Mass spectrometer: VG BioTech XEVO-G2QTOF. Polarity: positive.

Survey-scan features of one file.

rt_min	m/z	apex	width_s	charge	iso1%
11.41	607.297	1.0e3	3	-	-
11.60	147.931	1.3e2	4	-	-
11.64	149.933	1.6e2	4	-	-
11.64	108.904	4.5e1	8	-	-
11.72	147.938	3.8e1	6	-	-
11.89	108.904	6.8e1	3	-	-
11.93	108.909	4.3e1	7	-	-
12.13	149.931	2.1e2	6	-	-
12.14	106.906	4.1e1	4	-	-
12.18	108.909	3.7e1	6	-	-
12.30	149.929	1.3e2	4	-	-
12.32	149.932	1.2e2	6	-	-
12.38	108.903	8.2e1	4	-	-
12.52	149.924	5.8e1	3	-	-
12.52	108.905	3.8e1	8	-	-
12.54	149.938	6.3e1	4	-	-
12.58	147.929	1.3e2	7	-	-
13.14	97.969	3.7e1	4	-	-
13.55	97.967	7.6e1	3	-	-
13.67	97.968	5.8e1	2	-	-
13.80	97.968	2.1e1	3	-	-
13.89	97.967	4.1e1	4	-	-
